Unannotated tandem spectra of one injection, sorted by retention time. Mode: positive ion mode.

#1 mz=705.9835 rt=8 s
Product m/z  INTENSITY
705.9777  35
645.0107  22
644.0103  100
622.0217  8
602.9934  5
602.0256  24
132.9878  5

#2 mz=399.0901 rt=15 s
Product m/z  INTENSITY
319.1409  5
241.1295  4
221.0635  6
221.0253  7
220.0306  8
219.0268  100
218.0708  7
217.0680  90
203.0531  36
196.0730  4
185.0412  8

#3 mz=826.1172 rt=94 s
Product m/z  INTENSITY
644.0110  5
623.0333  15
622.0287  100
205.0967  14
203.0529  9
188.0706  29

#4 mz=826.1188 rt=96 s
Product m/z  INTENSITY
623.0317  18
622.0285  100
205.0978  17
203.0531  7
189.0736  4
188.0707  33

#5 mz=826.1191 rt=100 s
Product m/z  INTENSITY
644.0121  16
624.0329  5
623.0249  10
622.0302  100
394.0078  4
205.0950  9
203.0516  35
189.0736  5
188.0706  45

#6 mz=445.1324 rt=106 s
Product m/z  INTENSITY
445.1336  100
417.1411  7
317.0820  19
313.0857  6
151.0372  4
124.9915  5

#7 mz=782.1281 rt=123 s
Product m/z  INTENSITY
622.0305  21
161.1080  16
145.0840  18
144.0806  100

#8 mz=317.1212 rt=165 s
Product m/z  INTENSITY
317.1197  100
225.0814  4
203.0506  25
185.0424  6
156.0701  4
155.0688  21
121.0277  9
98.9754  4
85.0301  4

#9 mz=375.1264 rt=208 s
Product m/z  INTENSITY
375.1268  100
241.1019  6
222.9915  6
217.0447  11
199.0940  10
197.1267  11
194.0462  12
178.0561  7
177.0565  11
166.0491  10
149.0132  6
145.0266  8
131.0010  7
130.0633  5
123.0440  9
120.0818  11
86.0965  7
79.0541  6

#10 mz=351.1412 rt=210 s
Product m/z  INTENSITY
351.1421  100
237.1216  8
158.9989  7
130.9982  6
130.0660  5
120.0807  17
86.0968  6

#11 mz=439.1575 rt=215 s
Product m/z  INTENSITY
439.1577  100
405.2058  4
377.0147  4
357.1816  13
293.0963  8
292.1150  4
279.1266  4
277.1555  4
230.1405  12
213.1219  4
212.1306  5
201.1020  4
172.0709  4
164.1084  6
139.0401  12
137.1305  3
132.0830  4
127.0383  5
120.0808  4
91.0529  4

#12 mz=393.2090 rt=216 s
Product m/z  INTENSITY
393.2093  100
391.1233  12
229.0670  12
228.0623  13
219.0619  11
185.1698  5
160.9929  6
147.0421  5
120.0799  8
86.0968  8

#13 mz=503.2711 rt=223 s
Product m/z  INTENSITY
326.1344  38
323.0819  50
292.1208  35
283.0630  27
277.1927  32
243.1356  83
230.1414  54
215.1395  100
197.1275  50
184.0743  40
177.0538  59
176.1076  28
172.0726  33
164.1102  30
151.0403  28
130.0552  30
129.1007  28
102.0558  42
86.0979  44

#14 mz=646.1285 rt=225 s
Product m/z  INTENSITY
644.0123  4
622.0287  6
521.0587  7
503.0511  10
488.0887  15
487.0851  100
377.0205  6
359.0073  4
340.9971  6
325.0324  13
324.0236  7
303.0500  14
185.0417  8

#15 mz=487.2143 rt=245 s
Product m/z  INTENSITY
487.2153  100
356.1796  2
355.1745  4
336.0955  2
335.0953  11
327.0418  2
291.1248  2
245.1215  2
243.1002  2
235.0278  2
165.0885  2
159.0623  2
110.0746  2
86.0976  3

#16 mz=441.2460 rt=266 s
Product m/z  INTENSITY
441.2450  100
439.2259  6
269.1100  2
264.1998  5
263.1985  27
262.1854  3
261.1827  15
203.0525  34
202.0421  3
201.0364  20
184.0713  5
149.0987  3
86.0974  4

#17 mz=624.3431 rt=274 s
Product m/z  INTENSITY
622.0286  100
558.0172  4
540.0059  11
477.9898  4

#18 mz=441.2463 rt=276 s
Product m/z  INTENSITY
441.2448  100
439.2309  33
308.3476  5
262.1823  5
261.1800  7
203.0533  16
135.1161  6
131.0050  5
127.0517  5
120.0812  5
119.0840  6

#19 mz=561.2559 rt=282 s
Product m/z  INTENSITY
561.2596  13
559.1819  12
472.2921  6
441.0908  20
425.0949  8
424.0827  15
423.0816  100
381.3169  7
381.0703  11
363.0624  14
345.0516  8
279.0394  10
276.9967  11
272.0627  10
271.0633  16
261.0277  10
256.2146  7
255.2147  34
242.1464  5
217.1339  9
199.1462  12
182.1293  6
161.1340  8
121.0999  7
105.0718  7
85.0270  6

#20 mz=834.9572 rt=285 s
Product m/z  INTENSITY
834.9512  49
730.3714  17
689.8925  9
689.3885  6
686.3997  9
625.3741  19
624.8769  25
617.2911  9
518.2279  7
422.1765  11
421.1710  59
404.1496  11
367.2359  7
326.1698  10
310.2158  7
293.1329  22
292.1298  100
275.1031  20
264.1336  7
258.1071  18
230.1546  7
230.1139  6
229.1547  70
197.1279  16
181.0971  45
169.1332  33
137.0795  7
136.0752  76

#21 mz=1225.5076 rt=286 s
Product m/z  INTENSITY
1225.5106  100
1208.4873  5
1207.5051  9
1181.5226  7
799.4061  6
798.4037  6
797.4033  8
797.3617  7
737.3353  6
699.3311  4
656.2565  4
655.2568  23
632.2623  5
631.2515  11
611.2632  6
493.1439  5
468.2082  19
466.1917  6
452.1132  4
451.1076  19
449.0870  19
407.1144  7
405.1017  8
310.1230  8
163.0606  10
147.0680  5
129.0553  9
84.0815  4

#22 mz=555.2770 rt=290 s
Product m/z  INTENSITY
555.2783  100
443.1205  10
425.1145  15
383.0988  5
337.1010  5
336.0989  6
335.0955  88
334.0836  12
333.0767  73
317.0948  7
281.0710  10
275.0768  8
203.0490  5
131.0491  8

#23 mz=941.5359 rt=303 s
Product m/z  INTENSITY
941.5346  66
882.9950  10
826.4545  14
825.9546  13
731.4542  13
731.3758  10
730.9513  13
730.3744  15
617.2974  16
615.8697  12
442.3093  9
441.3073  31
422.1767  15
421.1718  62
326.1704  10
324.2267  10
293.1323  19
292.1293  100
275.1032  19
264.1358  10
258.1110  12
231.1687  19
211.1429  20
197.1284  17
183.1497  13
181.0970  33
169.1332  20
136.0753  52

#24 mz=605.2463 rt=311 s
Product m/z  INTENSITY
490.2501  5
489.2527  17
467.0655  7
407.0500  6
390.0452  8
389.0435  25
363.0625  7
347.0297  5
335.0654  11
321.0502  30
303.0384  6
280.0423  7
279.0396  69
262.0296  8
261.0283  100
237.0290  11
219.0181  18
215.1786  6
201.0077  22
163.1469  5
147.1185  5
129.0553  7
121.1022  5
109.1005  5
107.0867  5
105.0683  5
95.0841  5
85.0290  12

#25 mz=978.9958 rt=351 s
Product m/z  INTENSITY
749.3141  8
539.0926  13
524.1414  15
523.1319  100
499.2426  19
145.0517  7

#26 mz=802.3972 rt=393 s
Product m/z  INTENSITY
802.4050  11
785.3901  5
766.3788  10
604.3141  10
587.3145  8
586.3125  13
568.3178  7
558.3099  7
557.3065  39
556.3032  100
539.3052  6
538.2917  17
478.2949  5
460.2758  5
350.1512  13
338.2809  19
337.2733  95
294.0721  5
250.0500  6
220.0358  10
206.1083  5
188.0938  14
152.0710  10
140.0689  19
134.0606  5
122.0622  6
109.1011  5

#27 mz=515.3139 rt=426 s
Product m/z  INTENSITY
460.2524  17
459.2486  100
314.2757  4
313.2744  25
146.9817  22
104.1074  41
86.0971  7

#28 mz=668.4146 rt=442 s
Product m/z  INTENSITY
622.0288  35
619.3810  7
618.3749  17
184.0728  100
104.1071  5

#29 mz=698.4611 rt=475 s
Product m/z  INTENSITY
664.4596  5
599.4973  5
440.3449  14
439.3464  27
395.3124  5
337.2814  11
259.1545  6
224.1052  5
185.0737  14
184.0738  100
71.0464  7

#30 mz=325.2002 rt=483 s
Product m/z  INTENSITY
187.2240  24
186.2216  100
149.1307  10

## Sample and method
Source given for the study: food metagenome
MS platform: maXis
Preparation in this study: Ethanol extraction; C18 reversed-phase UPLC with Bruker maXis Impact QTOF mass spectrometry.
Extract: ethanol
Method: C18 RP-UPLC, Bruker maXis Impact QTOF
Material: food
Study: ONR - Human Diet - QTOF
